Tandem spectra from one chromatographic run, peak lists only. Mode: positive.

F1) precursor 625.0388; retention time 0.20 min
* [393.971,24]
* [455.987,20]
* [475.993,26]
* [477.989,47]
* [540.007,124]
* [558.018,44]
* [622.029,1000]
* [623.032,182]

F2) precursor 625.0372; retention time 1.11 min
* [393.970,26]
* [455.987,23]
* [475.994,29]
* [477.989,46]
* [540.006,123]
* [558.018,44]
* [622.029,1000]
* [623.032,176]

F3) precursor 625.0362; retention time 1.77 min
* [393.972,23]
* [455.989,21]
* [475.995,24]
* [477.989,42]
* [540.006,110]
* [558.016,37]
* [622.029,1000]
* [623.032,187]

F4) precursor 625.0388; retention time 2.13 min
* [393.971,25]
* [477.990,36]
* [540.006,112]
* [558.017,40]
* [622.029,1000]
* [623.032,179]

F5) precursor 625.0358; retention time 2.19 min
* [393.971,23]
* [455.988,23]
* [475.995,26]
* [477.990,46]
* [540.006,120]
* [558.017,40]
* [622.029,1000]
* [623.032,186]

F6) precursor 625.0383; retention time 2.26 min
* [393.973,23]
* [455.989,22]
* [475.994,26]
* [477.990,43]
* [540.006,112]
* [558.016,37]
* [622.029,1000]
* [623.032,178]

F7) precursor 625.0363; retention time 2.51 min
* [393.971,25]
* [455.988,21]
* [475.995,26]
* [477.990,45]
* [540.006,111]
* [558.017,41]
* [622.029,1000]
* [623.032,182]

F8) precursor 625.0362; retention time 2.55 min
* [393.971,26]
* [455.988,23]
* [475.994,27]
* [477.990,42]
* [540.006,121]
* [558.016,43]
* [622.029,1000]
* [623.032,180]

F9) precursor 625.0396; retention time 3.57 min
* [393.971,23]
* [475.993,25]
* [477.990,42]
* [540.006,108]
* [558.016,38]
* [622.029,1000]
* [623.032,185]

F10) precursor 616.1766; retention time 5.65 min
* [289.944,30]
* [333.946,28]
* [393.967,44]
* [413.976,34]
* [415.968,27]
* [455.986,30]
* [475.994,45]
* [477.987,59]
* [540.006,127]
* [557.165,357]
* [558.020,59]
* [558.163,117]
* [614.185,39]
* [616.177,1000]

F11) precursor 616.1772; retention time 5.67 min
* [289.945,16]
* [331.957,16]
* [351.967,15]
* [393.965,18]
* [413.979,18]
* [475.990,20]
* [477.992,24]
* [498.141,15]
* [540.003,60]
* [555.182,27]
* [556.170,17]
* [557.164,349]
* [558.031,25]
* [558.167,128]
* [559.166,23]
* [573.149,16]
* [614.181,71]
* [616.177,1000]

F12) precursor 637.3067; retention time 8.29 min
* [147.120,73]
* [337.022,257]
* [338.030,43]
* [393.085,301]
* [394.092,95]
* [469.111,31]
* [525.183,247]
* [526.182,60]
* [581.243,1000]
* [582.247,344]
* [583.249,53]
* [637.305,332]

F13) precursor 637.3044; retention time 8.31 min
* [147.116,86]
* [239.048,54]
* [295.108,28]
* [337.024,282]
* [338.029,56]
* [393.086,365]
* [394.093,98]
* [469.119,45]
* [525.182,241]
* [526.186,90]
* [527.192,31]
* [581.243,1000]
* [582.246,355]
* [583.251,55]
* [637.306,342]

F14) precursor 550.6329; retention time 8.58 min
* [80.951,25]
* [550.629,1000]

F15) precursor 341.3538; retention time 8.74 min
* [130.159,335]
* [173.164,59]
* [186.223,438]
* [187.225,50]
* [341.353,1000]

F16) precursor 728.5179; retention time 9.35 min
* [86.096,44]
* [146.983,422]
* [164.991,46]
* [184.075,1000]
* [185.076,47]
* [523.473,228]
* [524.471,80]
* [545.456,167]
* [546.454,108]
* [585.524,40]
* [669.448,315]
* [670.448,119]
* [728.516,393]

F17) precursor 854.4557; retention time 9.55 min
* [146.983,32]
* [226.007,24]
* [303.986,77]
* [305.981,1000]
* [306.983,173]
* [307.985,44]
* [549.478,41]
* [852.475,27]
* [854.459,424]

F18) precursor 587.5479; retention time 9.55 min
* [558.017,68]
* [587.548,1000]

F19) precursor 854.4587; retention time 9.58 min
* [285.000,30]
* [289.985,23]
* [303.987,84]
* [305.981,1000]
* [306.982,220]
* [307.987,41]
* [549.487,34]
* [550.494,26]
* [852.468,30]
* [854.460,422]

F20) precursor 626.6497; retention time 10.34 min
* [190.903,49]
* [393.969,32]
* [415.975,23]
* [416.976,22]
* [456.989,31]
* [477.990,63]
* [478.987,48]
* [540.008,50]
* [541.010,139]
* [542.016,42]
* [559.024,45]
* [560.022,46]
* [622.032,55]
* [623.032,1000]
* [624.032,628]
* [625.033,81]

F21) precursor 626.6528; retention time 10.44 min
* [190.902,65]
* [393.969,29]
* [394.974,30]
* [415.978,35]
* [416.970,24]
* [456.993,49]
* [477.002,41]
* [477.996,42]
* [478.991,61]
* [479.989,26]
* [540.003,52]
* [541.007,136]
* [542.009,48]
* [559.013,49]
* [622.027,46]
* [623.030,1000]
* [624.034,706]
* [625.037,66]

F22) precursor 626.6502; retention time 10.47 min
* [190.904,81]
* [393.971,26]
* [394.982,28]
* [415.969,23]
* [456.992,37]
* [457.989,31]
* [476.997,34]
* [477.989,53]
* [478.990,41]
* [479.994,35]
* [540.004,45]
* [541.009,116]
* [542.013,85]
* [559.020,52]
* [622.032,45]
* [623.032,1000]
* [624.034,610]
* [625.041,62]

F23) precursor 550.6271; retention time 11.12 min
* [158.969,49]
* [190.900,22]
* [547.345,25]
* [550.630,1000]

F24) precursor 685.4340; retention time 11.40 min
* [190.903,6]
* [497.269,6]
* [553.332,7]
* [609.393,7]
* [665.461,8]
* [685.435,1000]

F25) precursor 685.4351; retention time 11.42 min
* [158.965,15]
* [190.902,7]
* [216.927,7]
* [496.267,6]
* [552.325,5]
* [609.389,7]
* [685.434,1000]

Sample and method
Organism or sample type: Mus musculus
Acquired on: maXis
Preparation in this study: Standard methanol extraction; Bruker maXis Impact, C18 reversed-phase UHPLC, positive-mode LC-MS/MS, 12 min gradient, 5 uL injection.
Study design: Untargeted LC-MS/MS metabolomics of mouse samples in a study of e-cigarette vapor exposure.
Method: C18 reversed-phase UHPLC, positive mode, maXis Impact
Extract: methanol
Study: SEED - - E-cig
MassIVE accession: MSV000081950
